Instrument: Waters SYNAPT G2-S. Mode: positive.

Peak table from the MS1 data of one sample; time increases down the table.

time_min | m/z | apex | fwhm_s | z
6.43 | 767.299 | 3.0e2 | 30 | -
6.43 | 739.262 | 2.9e2 | 23 | -
6.47 | 776.656 | 5.2e2 | 64 | -
6.47 | 83.079 | 2.9e2 | 29 | -
6.52 | 801.729 | 3.3e2 | 25 | -
6.52 | 697.665 | 2.8e2 | 28 | -
6.59 | 711.241 | 5.1e2 | 17 | -
6.59 | 1131.379 | 4.4e2 | 17 | -
6.59 | 428.042 | 3.9e2 | 15 | -
6.59 | 705.532 | 2.9e2 | 23 | -
6.59 | 985.895 | 2.7e2 | 30 | -
6.59 | 850.817 | 2.2e2 | 15 | -
6.62 | 272.256 | 4.4e2 | 25 | -
6.62 | 357.070 | 3.6e2 | 68 | -
6.62 | 762.639 | 3.3e2 | 66 | -
6.62 | 237.076 | 3.3e2 | 26 | -
6.65 | 409.286 | 5.1e2 | 26 | -
6.65 | 769.740 | 5.1e2 | 32 | -
6.65 | 944.857 | 4.8e2 | 47 | -
6.65 | 763.240 | 4.1e2 | 38 | -
6.65 | 552.650 | 3.6e2 | 27 | -
6.69 | 623.640 | 4.7e2 | 25 | -
6.69 | 870.736 | 3.6e2 | 73 | -
6.69 | 283.264 | 2.9e2 | 19 | -
6.74 | 579.552 | 5.0e2 | 58 | -
6.74 | 402.363 | 4.6e2 | 47 | -
6.74 | 721.523 | 3.7e2 | 21 | -
6.74 | 839.823 | 3.2e2 | 32 | -
6.74 | 923.781 | 3.1e2 | 45 | -
6.78 | 719.549 | 5.0e2 | 40 | -
6.78 | 733.560 | 5.0e2 | 61 | -
6.78 | 285.334 | 3.4e2 | 28 | -
6.78 | 253.143 | 2.7e2 | 17 | -
6.81 | 897.755 | 5.3e2 | 17 | -
6.81 | 282.278 | 3.6e2 | 19 | -
6.81 | 880.872 | 3.0e2 | 30 | -
6.81 | 934.923 | 2.5e2 | 23 | -
6.84 | 888.779 | 4.8e2 | 32 | -
6.84 | 930.829 | 4.6e2 | 40 | -
6.84 | 372.348 | 4.4e2 | 15 | -
